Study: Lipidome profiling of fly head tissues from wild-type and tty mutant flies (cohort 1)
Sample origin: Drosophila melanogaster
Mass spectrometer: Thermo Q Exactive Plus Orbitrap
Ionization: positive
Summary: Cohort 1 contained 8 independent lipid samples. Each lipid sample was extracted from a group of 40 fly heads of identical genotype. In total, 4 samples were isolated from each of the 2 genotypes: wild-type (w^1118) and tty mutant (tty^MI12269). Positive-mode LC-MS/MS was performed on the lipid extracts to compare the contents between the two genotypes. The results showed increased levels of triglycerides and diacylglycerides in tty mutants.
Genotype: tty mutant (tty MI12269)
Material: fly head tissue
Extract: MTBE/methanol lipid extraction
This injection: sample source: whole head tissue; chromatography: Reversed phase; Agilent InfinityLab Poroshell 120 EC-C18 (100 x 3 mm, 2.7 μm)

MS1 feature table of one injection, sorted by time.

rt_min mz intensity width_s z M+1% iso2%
8.89 317.208 8.7e4 13 - - -
8.89 449.266 7.6e4 11 - - -
8.89 529.440 5.8e4 31 - - -
8.90 312.253 5.6e5 14 1 21 -
8.90 599.319 3.9e5 16 - - -
8.90 683.209 2.6e5 12 1 43 -
8.90 320.316 2.2e5 15 - - -
8.90 395.400 2.1e5 11 1 31 -
8.90 621.301 1.5e5 15 1 32 -
8.90 370.331 1.3e5 17 1 30 -
8.90 486.291 1.1e5 13 - - -
8.90 546.400 1.1e5 12 - - -
8.90 329.211 1.0e5 12 - - -
8.90 699.183 8.1e4 11 1 46 -
8.90 405.228 7.9e4 10 - - -
8.90 340.285 5.7e4 16 - - -
8.91 581.308 4.3e5 15 1 31 -
8.91 540.447 1.3e5 12 - - -
8.91 434.266 1.1e5 10 - - -
8.91 455.285 5.4e4 10 - - -
8.92 496.421 2.0e5 13 1 31 -
8.92 600.322 1.2e5 12 - - -
8.93 576.378 1.6e5 14 - - -
8.93 903.547 1.0e5 9 - - -
8.93 497.244 5.9e4 15 - - -
8.93 321.319 5.3e4 14 - - -
8.94 532.351 3.5e5 13 1 24 -
8.94 400.273 2.2e5 13 1 21 -
8.94 303.289 1.8e5 11 1 22 -
8.94 383.246 1.5e5 14 1 19 -
8.94 490.233 1.0e5 11 1 39 -
8.94 410.347 6.8e4 12 - - -
8.94 785.429 5.7e4 10 - - -
8.95 444.299 4.2e5 14 1 25 -
8.95 408.368 2.0e5 13 - - -
8.95 493.281 8.7e4 9 - - -
8.95 518.347 5.9e4 15 - - -
8.96 488.325 5.3e5 13 - - -
8.96 358.241 2.4e5 16 - - -
8.96 449.254 1.3e5 13 - - -
8.96 644.494 1.0e5 13 1 41 -
8.96 680.260 9.0e4 11 - - -
8.96 385.178 7.3e4 20 1 30 -
8.97 496.241 2.0e5 15 - - -
8.97 449.294 1.6e5 10 - - -
8.97 904.550 5.3e4 9 - - -
8.97 546.280 1.1e5 17 1 29 -
8.97 420.259 8.6e4 13 - - -
8.97 434.275 6.7e4 12 - - -
8.97 577.381 5.2e4 15 - - -
8.98 347.315 1.3e5 13 - - -
8.98 489.329 1.3e5 13 - - -
8.98 676.463 6.3e4 12 - - -
8.99 364.342 3.1e5 13 1 21 -
8.99 391.342 6.2e4 12 - - -
8.99 344.186 5.2e4 17 - - -
9.00 476.322 2.2e5 12 1 33 -
9.00 422.324 1.6e5 12 1 28 -
9.00 363.196 1.2e5 18 - - -
9.00 441.188 1.1e5 12 1 23 -
9.00 471.236 7.0e4 11 - - -
9.00 462.306 6.2e4 10 - - -
9.00 359.244 5.8e4 15 - - -
9.00 409.372 5.6e4 9 - - -
9.01 350.290 8.9e4 24 - - -
9.01 327.253 5.8e4 13 - - -
9.02 483.327 1.6e5 12 1 14 -
9.02 504.306 7.5e4 9 - - -
9.03 533.285 6.3e4 13 1 44 -
9.04 346.331 1.9e5 15 - - -
9.04 502.374 9.9e4 15 1 32 -
9.04 406.308 7.2e4 22 - - -
9.05 512.307 6.4e4 14 - - -
9.05 309.164 5.4e4 19 - - -
9.06 493.292 1.5e5 13 1 30 -
9.06 366.321 8.4e4 13 - - -
9.06 601.471 5.7e4 12 - - -
9.07 337.274 2.3e5 19 - - -
9.07 632.437 7.5e4 15 1 38 -
9.07 313.154 7.1e4 13 - - -
9.08 511.303 2.6e5 13 - - -
9.08 396.347 7.8e4 10 1 25 -
9.08 510.400 5.7e4 11 - - -
9.08 929.563 5.6e4 7 1 53 -
9.09 332.279 1.5e5 15 - - -
9.09 333.204 1.3e5 11 1 14 -
9.09 318.264 1.0e5 15 - - -
9.09 458.347 7.7e4 13 - - -
9.09 331.284 7.6e4 15 - - -
9.09 395.310 5.8e4 12 - - -
9.10 653.300 1.3e5 12 - - -
9.10 302.241 9.3e4 18 - - -
9.10 315.194 5.8e4 10 - - -
9.10 305.251 4.6e5 13 1 11 -
9.10 462.259 8.6e4 12 - - -
9.11 337.156 3.6e5 9 1 30 -
9.11 345.227 7.1e4 12 - - -
9.11 353.266 5.9e4 10 - - -
9.12 332.201 4.7e5 12 - - -
9.12 394.306 2.5e5 12 - - -
9.12 314.190 2.2e5 12 - - -
9.12 558.295 6.0e4 12 - - -
9.12 374.326 5.5e4 17 - - -
9.12 346.295 5.1e4 15 - - -
9.12 654.304 5.1e4 11 - - -
9.13 301.237 4.3e5 17 - - -
9.13 309.203 3.7e5 14 - - -
9.13 323.219 3.3e5 15 1 17 -
9.13 441.280 1.7e5 11 1 11 -
9.13 360.232 9.0e4 12 - - -
9.13 353.130 8.6e4 11 1 23 -
9.13 312.298 5.7e4 12 - - -
9.13 327.159 5.5e4 18 - - -
9.14 638.360 5.3e4 12 - - -
9.17 522.346 3.5e5 14 1 14 -
9.17 305.268 1.3e5 13 - - -
9.17 314.269 7.0e4 16 - - -
9.17 624.345 6.3e4 10 - - -
9.18 311.294 2.6e5 13 - - -
9.18 301.216 9.1e4 17 1 25 -
9.18 328.321 7.3e4 12 - - -
9.19 322.295 1.4e5 15 - - -
9.19 310.237 1.0e5 11 - - -
9.19 537.240 1.0e5 11 1 40 -
9.19 513.419 7.7e4 16 - - -
9.19 310.207 6.4e4 13 - - -
9.20 347.220 1.4e5 11 - - -
9.20 319.190 5.9e4 12 - - -
9.20 702.536 5.3e4 13 - - -
9.22 456.230 7.1e4 11 1 45 -
9.22 554.267 5.6e4 9 1 39 -
9.23 346.216 4.9e5 12 - - -
9.23 334.295 1.8e5 13 - - -
9.23 977.560 1.3e5 9 1 52 -
9.23 414.321 7.2e4 13 - - -
9.23 466.374 6.2e4 10 - - -
9.23 338.277 5.8e4 19 - - -
9.23 517.252 5.6e4 12 - - -
9.23 607.234 5.2e4 17 - - -
9.23 369.125 2.7e5 11 1 23 -
9.23 325.158 2.0e5 12 1 29 -
9.23 383.198 1.2e5 12 1 28 -
9.23 323.255 1.2e5 31 - - -
9.23 469.393 6.0e4 16 - - -
9.23 621.274 5.9e4 13 1 41 -
9.24 312.362 4.3e5 12 1 23 -
9.24 955.578 2.9e5 9 1 56 15
9.24 508.340 2.7e5 11 1 30 -
9.24 448.338 1.8e5 12 - - -
9.24 311.219 1.2e5 24 - - -
9.24 463.130 1.1e5 13 - - -
9.24 506.287 8.6e4 8 - - -
9.24 470.245 7.8e4 13 1 37 -
9.24 480.157 7.7e4 12 1 33 -
9.24 588.410 7.2e4 16 - - -
9.24 406.274 7.0e4 11 - - -
9.24 371.101 5.4e4 16 - - -
9.24 656.311 5.4e4 12 - - -
9.26 376.342 6.6e4 13 - - -
9.27 648.423 6.2e4 20 1 41 -
9.27 449.342 5.5e4 10 - - -
9.28 522.257 3.1e5 17 - - -
9.28 468.389 2.7e5 18 - - -
9.28 368.316 1.5e5 15 1 27 -
9.28 481.300 1.0e5 11 - - -
9.28 822.492 9.0e4 11 - - -
9.29 306.264 4.0e5 13 1 19 -
9.29 511.450 2.8e5 12 - - -
9.29 516.249 2.0e5 12 - - -
9.29 358.368 1.4e5 12 1 30 -
9.29 460.282 1.0e5 12 - - -
9.29 444.368 9.0e4 10 - - -
9.29 526.469 5.1e4 13 - - -
9.29 312.183 9.6e4 22 - - -
9.29 433.216 8.9e4 13 - - -
9.30 844.474 1.2e5 11 1 61 -
9.31 525.466 1.5e5 12 - - -
9.31 370.295 1.4e5 15 1 23 -
9.31 658.510 7.8e4 13 - - -
9.31 544.384 7.2e4 13 1 38 -
9.31 338.232 6.3e4 12 - - -
9.32 367.189 2.1e5 16 - - -
9.32 497.434 1.6e5 12 - - -
9.32 467.296 1.3e5 12 - - -
9.32 512.454 9.0e4 12 - - -
9.32 523.260 8.3e4 17 - - -
9.32 339.250 7.7e4 19 - - -
9.32 495.287 7.3e4 10 - - -
9.32 340.248 6.4e4 16 - - -
9.32 362.212 5.7e4 16 - - -
9.32 402.321 5.4e4 12 - - -
9.32 363.287 5.4e4 13 - - -
9.34 614.484 1.2e5 14 - - -
9.34 350.305 5.2e4 21 - - -
9.35 574.454 7.0e4 9 1 28 -
9.35 866.456 5.6e4 12 1 36 -
9.36 466.293 5.6e5 12 - - -
9.36 311.179 3.2e5 42 - - -
9.36 420.322 9.6e4 10 1 24 -
9.36 488.274 8.3e4 13 - - -
